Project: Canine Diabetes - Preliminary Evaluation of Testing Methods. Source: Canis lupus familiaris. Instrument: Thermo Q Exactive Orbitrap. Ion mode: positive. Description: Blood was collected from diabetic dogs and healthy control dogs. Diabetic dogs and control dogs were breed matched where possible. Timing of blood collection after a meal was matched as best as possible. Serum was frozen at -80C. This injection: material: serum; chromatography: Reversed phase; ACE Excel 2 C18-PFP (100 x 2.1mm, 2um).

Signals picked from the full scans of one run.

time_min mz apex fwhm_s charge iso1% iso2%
0.68 820.557 2.1e5 1 - - -
0.68 624.628 2.1e5 1 - - -
0.68 752.571 2.0e5 1 - - -
0.68 632.661 1.9e5 2 - - -
0.68 484.788 1.8e5 2 - - -
0.68 696.609 1.8e5 2 - - -
0.68 818.561 1.8e5 1 - - -
0.68 628.623 1.7e5 1 - - -
0.68 684.583 1.6e5 1 - - -
0.68 294.849 1.6e5 2 - - -
0.69 282.823 1.2e6 2 - - -
0.69 576.699 8.6e5 2 - - -
0.69 348.813 7.4e5 2 - - -
0.69 292.851 7.3e5 2 - - -
0.69 340.781 6.9e5 2 - - -
0.69 408.768 6.3e5 2 - - -
0.69 416.800 5.0e5 2 - - -
0.69 406.771 4.8e5 2 - - -
0.69 500.680 4.0e5 2 - - -
0.69 466.727 3.6e5 2 - - -
0.69 534.714 2.7e5 2 - - -
0.69 524.686 2.1e5 1 - - -
0.69 592.672 1.9e5 1 - - -
0.69 544.743 1.8e5 2 - - -
0.69 594.670 1.6e5 1 - - -
0.69 358.842 6.5e5 2 - - -
0.69 226.862 5.2e5 2 - - -
0.69 474.759 2.8e5 2 - - -
0.69 302.880 2.2e5 2 - - -
0.69 464.729 2.1e5 1 - - -
0.69 486.785 2.0e5 2 - - -
0.69 602.701 1.9e5 2 - - -
0.69 660.658 1.6e5 1 - - -
0.69 121.974 1.6e5 2 - - -
0.69 112.896 1.3e6 2 - - -
0.69 280.826 1.2e6 2 - - -
0.69 290.854 1.1e6 2 - - -
0.69 350.810 7.7e5 2 - - -
0.69 268.027 7.0e5 1 - - -
0.69 214.056 5.9e5 1 - - -
0.69 122.924 5.6e5 2 - - -
0.69 338.784 5.5e5 2 - - -
0.69 164.909 5.3e5 2 - - -
0.69 418.797 5.3e5 2 - - -
0.69 360.839 4.5e5 2 - - -
0.69 265.088 4.5e5 1 - - -
0.69 336.014 4.4e5 1 - - -
0.69 476.756 3.3e5 2 - - -
0.69 248.870 2.7e5 2 - - -
0.69 468.724 2.7e5 2 - - -
0.69 396.743 2.7e5 2 - - -
0.69 352.807 2.6e5 2 - - -
0.69 255.977 2.5e5 1 - - -
0.69 238.841 2.4e5 2 - - -
0.69 183.110 2.3e5 1 - - -
0.69 284.001 2.2e5 1 - - -
0.69 166.906 2.0e5 2 - - -
0.69 100.917 1.8e5 2 - - -
0.69 536.712 1.8e5 1 - - -
0.69 84.911 1.6e5 2 - - -
0.70 287.069 1.2e6 1 - - -
0.70 179.090 7.8e5 1 - - -
0.70 355.057 6.8e5 1 - - -
0.70 114.893 5.9e5 2 - - -
0.70 134.019 5.8e5 1 - - -
0.70 398.740 4.6e5 2 - - -
0.70 138.052 2.6e5 5 - - -
0.70 79.990 2.4e5 3 - - -
0.70 202.068 2.0e5 1 - - -
0.70 150.013 9.7e5 2 - - -
0.70 152.068 4.3e5 1 - - -
0.70 498.683 4.2e5 2 - - -
0.70 185.960 4.0e5 2 - - -
0.70 259.027 2.5e5 1 - - -
0.70 558.638 2.5e5 2 - - -
0.70 456.698 2.4e5 1 - - -
0.70 458.696 2.3e5 2 - - -
0.70 270.797 1.1e6 1 - - -
0.70 212.839 9.5e5 2 - - -
0.70 214.836 9.2e5 2 - - -
0.70 154.880 8.8e5 2 - - -
0.70 128.032 8.7e5 1 - - -
0.70 271.039 7.4e5 1 - - -
0.70 330.752 6.7e5 1 - - -
0.70 156.877 5.4e5 2 - - -
0.70 328.755 4.0e5 1 - - -
0.70 216.833 3.6e5 1 - - -
0.70 257.998 3.3e5 1 - - -
0.70 564.584 2.6e5 1 - - -
0.70 276.788 2.2e5 1 - - -
0.70 560.635 2.1e5 2 - - -
0.70 112.039 1.7e5 5 - - -
0.71 191.138 1.3e6 1 - - -
0.71 118.086 1.1e6 1 - - -
0.71 490.651 1.0e6 1 - - -
0.71 488.654 1.0e6 1 - - -
0.71 492.845 9.3e5 1 - - -
0.71 96.068 9.3e5 1 - - -
0.71 376.731 8.9e5 1 - - -
0.71 434.690 8.9e5 1 - - -
